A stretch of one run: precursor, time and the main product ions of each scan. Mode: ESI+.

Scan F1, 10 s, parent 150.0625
77.0405: 10; 95.0494: 21; 105.0339: 100; 106.0391: 5

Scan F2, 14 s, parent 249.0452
101.0091: 31; 113.0058: 6; 119.0184: 47; 120.0198: 12; 121.0144: 6
129.0026: 45; 131.0183: 35; 132.0201: 7; 133.0192: 6; 137.0278: 28
143.0197: 30; 144.0194: 5; 145.0308: 10; 147.0136: 100; 148.0131: 11
149.0291: 17; 155.0174: 25; 159.0138: 11; 161.0287: 35; 163.0279: 5
165.0222: 8; 167.0219: 6; 171.0155: 9; 173.0283: 35; 174.0303: 5
177.0282: 11; 185.0280: 10; 189.0230: 6

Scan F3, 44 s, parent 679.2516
337.1044: 48; 338.1065: 8; 365.1350: 100; 366.1392: 22

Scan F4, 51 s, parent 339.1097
105.0320: 20; 149.0541: 7; 157.0830: 11; 163.0757: 15; 267.0514: 5
337.1028: 100; 339.1116: 10

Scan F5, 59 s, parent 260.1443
85.0662: 9; 109.0399: 12; 118.0464: 22; 125.0954: 18; 143.1049: 11
144.0598: 31; 151.0685: 9; 162.0760: 16; 163.0020: 11; 171.0852: 100
173.0493: 11; 180.0879: 47; 191.0633: 15; 197.0158: 10; 199.0618: 24
215.0255: 9; 217.0745: 68; 218.0756: 11; 235.0782: 12

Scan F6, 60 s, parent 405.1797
105.0333: 9; 149.0600: 7; 181.0526: 7; 191.0613: 6; 199.0634: 41
200.0667: 5; 217.0743: 100; 218.0793: 14; 227.0603: 8; 233.0775: 6
235.0862: 40; 245.0686: 87; 263.0804: 38

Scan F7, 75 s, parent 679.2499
337.1037: 49; 338.1076: 10; 365.1354: 100; 366.1394: 19

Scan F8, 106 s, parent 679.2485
337.1029: 56; 338.1054: 12; 365.1344: 100; 366.1367: 30; 367.1389: 3

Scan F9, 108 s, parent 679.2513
337.1030: 52; 338.1046: 9; 365.1346: 100; 366.1379: 25; 367.1420: 3

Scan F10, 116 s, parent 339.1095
105.0335: 18; 163.0745: 12; 337.1025: 100; 339.1111: 5

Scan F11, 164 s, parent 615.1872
301.0700: 14; 337.1034: 100; 338.1058: 19

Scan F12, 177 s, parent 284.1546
105.0335: 17; 107.0848: 14; 125.0574: 20; 215.0555: 11; 231.0509: 23
249.0601: 25; 265.1396: 100; 266.1454: 12; 284.1507: 31

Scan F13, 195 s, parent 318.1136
98.9744: 14; 105.0344: 27; 106.0393: 10; 116.9849: 7; 128.9854: 9
149.0591: 100; 150.0621: 63; 151.0382: 23; 159.0796: 6; 165.0057: 5
167.0692: 7; 171.0754: 6; 186.0530: 5; 187.0685: 8; 200.0421: 5
201.0473: 6; 204.0764: 6; 213.0892: 5; 219.0979: 8; 225.0764: 12
232.0259: 5; 243.0900: 14; 249.1113: 9; 265.1099: 7; 265.1423: 5
267.0880: 10; 283.1172: 5; 285.0989: 9

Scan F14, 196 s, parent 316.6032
105.0330: 37; 128.9869: 3; 149.0586: 100; 150.0621: 15; 167.0694: 5
249.1114: 6

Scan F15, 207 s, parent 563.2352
181.0487: 6; 223.1278: 5; 245.0668: 14; 247.0927: 37; 248.0896: 5
249.1111: 7; 263.0812: 28; 264.0856: 6; 267.1561: 53; 268.1589: 7
285.1321: 5; 286.1377: 5; 291.1155: 6; 295.1541: 5; 297.0938: 4
301.0953: 39; 302.1002: 6; 307.1511: 5; 317.0713: 7; 319.1059: 100
320.1072: 25; 321.1299: 19; 321.1649: 7; 323.1487: 4; 323.1823: 4
337.1049: 30; 365.1364: 7; 563.2341: 5

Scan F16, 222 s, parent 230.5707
56.9686: 4; 77.0390: 7; 95.0488: 10; 105.0337: 84; 106.0372: 11
118.9998: 3; 145.0161: 4; 149.0593: 39; 150.0629: 6; 160.9899: 14
163.0269: 7; 179.0006: 38; 181.0370: 6; 197.0114: 66; 198.0152: 8
215.0214: 100; 216.0237: 10

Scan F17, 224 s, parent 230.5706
56.9678: 3; 77.0388: 7; 95.0492: 12; 100.9899: 4; 105.0334: 100
106.0366: 10; 149.0590: 50; 150.0621: 6; 160.9903: 14; 163.0265: 4
179.0008: 34; 181.0382: 6; 197.0105: 57; 198.0143: 6; 215.0221: 84
216.0251: 8

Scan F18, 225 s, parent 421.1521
105.0337: 18; 149.0588: 100; 150.0625: 10; 211.0659: 5; 211.0953: 17
229.0738: 17; 247.0841: 38; 248.0874: 4; 421.1477: 6

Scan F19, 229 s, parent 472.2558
89.0584: 5; 105.0344: 3; 131.0867: 3; 133.0849: 6; 143.1040: 2
144.0779: 2; 166.0849: 2; 177.1140: 3; 181.0534: 2; 197.0133: 2
218.0991: 2; 233.0461: 2; 233.0775: 13; 247.0772: 2; 261.1048: 11
262.1169: 2; 263.1240: 5; 265.1398: 8; 293.1367: 2; 319.1070: 2
321.1238: 2; 447.2356: 2; 447.7281: 2; 469.2469: 22; 469.7470: 12
470.2527: 6; 470.7531: 2; 472.2550: 100

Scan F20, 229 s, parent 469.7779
89.0609: 27; 133.0880: 28; 139.0739: 13; 140.0670: 18; 144.0782: 23
149.0576: 17; 161.0664: 15; 177.1143: 27; 197.0113: 26; 207.0518: 15
233.0704: 24; 245.0394: 14; 247.0871: 21; 249.0712: 13; 261.1079: 43
263.0802: 19; 263.1324: 16; 269.0732: 13; 275.0799: 17; 283.0864: 15
285.0620: 15; 447.2387: 14; 449.2194: 17; 451.2632: 18; 467.2247: 56
467.2573: 100; 468.2233: 14; 468.2661: 30

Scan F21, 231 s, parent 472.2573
80.0551: 5; 89.0604: 21; 124.0803: 6; 133.0842: 13; 149.0586: 10
177.1102: 6; 197.0118: 5; 221.1371: 5; 231.0671: 5; 233.0778: 32
234.0852: 5; 247.0770: 6; 249.1458: 5; 259.0865: 5; 261.1099: 11
263.0918: 9; 265.1416: 9; 267.0555: 7; 275.0792: 5; 284.1358: 6
301.0965: 5; 315.1458: 5; 469.2402: 25; 469.2750: 20; 469.7438: 13
470.2707: 12; 472.2539: 100

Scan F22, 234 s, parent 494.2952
80.0545: 34; 87.0469: 20; 89.0602: 73; 102.0671: 27; 124.0802: 15
125.0962: 15; 133.0860: 100; 144.0727: 15; 155.0697: 17; 166.0910: 14
177.1098: 36; 181.0470: 18; 197.0138: 17; 221.1363: 18; 233.0778: 37
251.0793: 15; 265.1412: 19; 267.0533: 20; 282.1323: 14; 283.1177: 14
283.1530: 15; 285.0622: 42; 301.0981: 15; 303.0256: 15; 491.2592: 84
491.7626: 46; 492.2624: 22

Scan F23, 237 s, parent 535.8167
89.0592: 39; 102.0673: 22; 133.0862: 100; 144.0762: 40; 153.0872: 13
155.1026: 15; 166.0884: 34; 177.1105: 50; 210.1177: 21; 221.1373: 11
277.0962: 26; 283.1739: 13; 293.1681: 13; 307.1467: 12; 309.1704: 13
325.1298: 12; 327.1331: 11; 335.1854: 15; 337.1036: 30; 347.1649: 21
393.2076: 14; 477.2399: 24; 513.2741: 13; 533.2956: 51; 534.2884: 21

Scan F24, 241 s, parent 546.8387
133.0852: 5; 177.1132: 4; 233.0773: 12; 337.1036: 100; 338.1074: 18

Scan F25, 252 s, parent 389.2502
105.0336: 3; 109.1007: 3; 121.1034: 3; 125.0945: 3; 141.0924: 3
149.0571: 3; 155.1068: 5; 167.0701: 5; 191.1035: 3; 203.0858: 3
217.0818: 26; 218.0789: 3; 227.1208: 5; 235.0934: 7; 247.0802: 4
265.0963: 3; 276.0710: 3; 279.0941: 3; 305.0795: 4; 306.0870: 3
333.1640: 4; 337.1055: 4; 387.1356: 3; 387.1722: 3; 387.2417: 5
389.2494: 100

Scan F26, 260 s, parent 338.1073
105.0329: 6; 133.0959: 6; 163.0740: 7; 165.0936: 7; 215.0181: 9
289.0927: 5; 335.1806: 30; 336.1863: 100; 338.1057: 22

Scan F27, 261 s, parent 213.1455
77.0385: 6; 91.0546: 4; 95.0502: 13; 105.0330: 100; 105.0702: 7
106.0348: 7; 149.0582: 58; 150.0637: 9

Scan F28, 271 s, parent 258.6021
95.0493: 3; 105.0336: 100; 106.0363: 8; 160.9905: 8; 163.0743: 41
164.0783: 5; 179.0013: 20; 197.0106: 32; 211.0261: 4; 215.0220: 55
216.0269: 6; 229.0368: 4

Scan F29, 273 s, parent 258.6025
95.0496: 3; 105.0336: 100; 106.0378: 16; 160.9911: 12; 163.0740: 47
164.0781: 6; 179.0012: 16; 197.0115: 40; 198.0142: 4; 211.0261: 4
215.0217: 51; 216.0251: 4

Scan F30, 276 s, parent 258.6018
95.0496: 4; 105.0335: 92; 106.0362: 7; 133.0162: 4; 149.0101: 3
160.9905: 14; 163.0745: 36; 164.0773: 6; 179.0014: 32; 180.0041: 4
191.0580: 4; 197.0117: 60; 198.0145: 6; 209.0704: 3; 215.0216: 100
216.0255: 9; 233.0334: 7

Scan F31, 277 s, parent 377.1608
105.0330: 18; 145.0686: 7; 160.9903: 9; 173.0473: 3; 179.0010: 18
191.0581: 9; 197.0111: 43; 197.0820: 22; 198.0151: 3; 206.0863: 11
209.0656: 9; 215.0223: 58; 216.0242: 5; 255.0504: 3; 258.1006: 100
259.1055: 7; 277.0744: 8; 295.0838: 40; 296.0878: 5; 313.0959: 27
314.0962: 4

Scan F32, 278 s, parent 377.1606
105.0322: 27; 145.0688: 4; 149.0569: 9; 151.0265: 5; 154.0730: 4
157.0507: 6; 160.9908: 7; 163.0710: 4; 179.0019: 12; 180.0049: 4
191.0580: 8; 197.0119: 37; 197.0836: 34; 206.0873: 11; 207.0510: 4
209.0649: 13; 215.0212: 66; 216.0284: 7; 233.0312: 6; 255.0507: 3
258.1003: 100; 259.1037: 5; 277.0747: 7; 295.0841: 53; 296.0868: 6
313.0951: 32; 314.1014: 6; 375.1777: 4

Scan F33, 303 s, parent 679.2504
335.1853: 4; 337.1030: 41; 338.1098: 12; 349.1961: 5; 351.1823: 3
351.2150: 14; 353.2298: 11; 365.1356: 100; 366.1382: 30; 367.1406: 4
385.1927: 4; 387.2078: 4; 677.3973: 3

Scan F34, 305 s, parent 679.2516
337.1048: 48; 338.1045: 9; 351.2133: 7; 353.2270: 8; 365.1354: 100
366.1379: 18; 367.1908: 3; 385.1941: 4; 677.3875: 4

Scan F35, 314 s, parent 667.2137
227.1433: 5; 335.1818: 9; 335.2195: 7; 337.1044: 86; 338.1092: 19
351.1912: 3; 353.0993: 100; 354.1031: 20; 355.1046: 3; 549.2294: 4
609.2517: 10

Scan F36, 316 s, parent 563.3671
125.0919: 2; 153.0868: 2; 189.1075: 2; 227.1288: 4; 228.1303: 2
233.0810: 3; 245.1374: 2; 249.1480: 3; 251.1259: 2; 261.1088: 2
261.1475: 2; 279.1586: 2; 323.1792: 3; 337.1046: 4; 351.1784: 2
353.1017: 5; 353.1972: 2; 363.2114: 2; 373.1910: 2; 415.2399: 2
447.2688: 2; 487.2586: 2; 505.3155: 2; 525.2657: 2; 543.2787: 2
561.2568: 2; 561.3426: 21; 563.3721: 100

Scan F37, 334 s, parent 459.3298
109.0996: 3; 149.0602: 5; 227.1260: 5; 280.2650: 4; 457.2627: 4
457.3130: 13; 459.3284: 100

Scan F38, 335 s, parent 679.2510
335.2251: 6; 337.1039: 59; 338.1071: 15; 339.1094: 3; 351.2186: 4
353.2075: 3; 363.1733: 8; 365.1351: 100; 366.1367: 22; 367.1494: 4
367.2148: 4; 369.1976: 4; 385.1885: 7; 677.3855: 5; 677.4421: 4

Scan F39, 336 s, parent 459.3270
95.0508: 4; 149.0575: 5; 163.1097: 3; 223.1241: 3; 229.0841: 4
247.0863: 3; 457.2715: 4; 457.3217: 10; 459.3296: 100

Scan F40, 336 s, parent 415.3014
95.0861: 6; 125.0971: 7; 133.1015: 6; 149.0572: 6; 189.1248: 5
413.2856: 12; 415.3054: 100

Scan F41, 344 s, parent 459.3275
119.0856: 5; 125.1007: 4; 249.1087: 4; 457.2589: 9; 457.3135: 37
459.3296: 100

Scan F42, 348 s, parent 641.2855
125.0928: 4; 131.0855: 4; 149.0599: 6; 189.1114: 8; 225.1131: 4
227.1264: 50; 228.1303: 8; 245.0693: 11; 263.0769: 18; 295.2273: 6
301.0945: 8; 331.1848: 9; 335.2215: 18; 336.2193: 5; 337.1013: 11
397.1527: 8; 415.1642: 13; 453.1804: 77; 454.1895: 16; 455.1791: 4
455.2307: 4; 471.1426: 4; 471.1911: 40; 472.1925: 9; 638.3579: 3
639.2699: 4; 639.3318: 11; 641.2850: 100

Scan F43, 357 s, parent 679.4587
335.2199: 5; 337.1051: 51; 338.1079: 10; 365.1355: 100; 365.1956: 4
365.2322: 7; 366.1393: 21; 367.1486: 5; 367.2108: 7; 677.4393: 4
679.4592: 32

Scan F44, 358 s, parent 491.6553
105.0335: 29; 149.0592: 53; 150.0624: 6; 179.0011: 3; 197.0117: 6
215.0220: 10; 267.0535: 6; 285.0642: 8; 334.0959: 100; 335.0985: 12
345.0645: 3; 371.0807: 12; 389.0908: 9; 475.1066: 29; 476.1096: 7

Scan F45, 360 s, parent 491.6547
105.0335: 29; 149.0591: 52; 150.0624: 5; 197.0116: 6; 215.0224: 9
267.0532: 6; 285.0635: 8; 334.0956: 100; 335.0980: 13; 345.0639: 4
371.0797: 12; 389.0903: 8; 475.1066: 28; 476.1098: 8

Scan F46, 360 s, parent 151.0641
77.0393: 21; 95.0492: 32; 96.0526: 4; 105.0355: 100; 106.0381: 16
149.0595: 19

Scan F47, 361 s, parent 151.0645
77.0394: 20; 95.0493: 29; 96.0531: 4; 105.0351: 100; 106.0381: 14
149.0592: 18

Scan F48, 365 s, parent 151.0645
77.0396: 18; 95.0492: 28; 105.0348: 100; 106.0387: 13; 149.0591: 18

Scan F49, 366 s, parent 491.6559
105.0335: 33; 149.0592: 56; 150.0626: 6; 179.0013: 4; 197.0117: 7
215.0222: 10; 267.0541: 5; 285.0649: 8; 334.0959: 100; 335.0990: 12
345.0645: 3; 371.0805: 12; 389.0905: 8; 475.1064: 29; 476.1095: 8

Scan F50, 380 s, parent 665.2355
337.1051: 75; 338.1084: 15; 351.1205: 100; 352.1239: 25; 353.1243: 3
371.2093: 3

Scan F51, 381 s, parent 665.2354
337.1047: 74; 338.1090: 15; 351.1196: 100; 352.1242: 22; 353.1309: 4
353.1981: 3; 371.2127: 7; 663.4243: 4

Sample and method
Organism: Homo sapiens
Instrument: maXis
Preparation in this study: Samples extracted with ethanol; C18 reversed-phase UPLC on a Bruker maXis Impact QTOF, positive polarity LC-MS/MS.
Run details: material: skin swab; method: C18 RP-UPLC maXis Impact positive mode; clinical group: healthy late preterm infant
Accession: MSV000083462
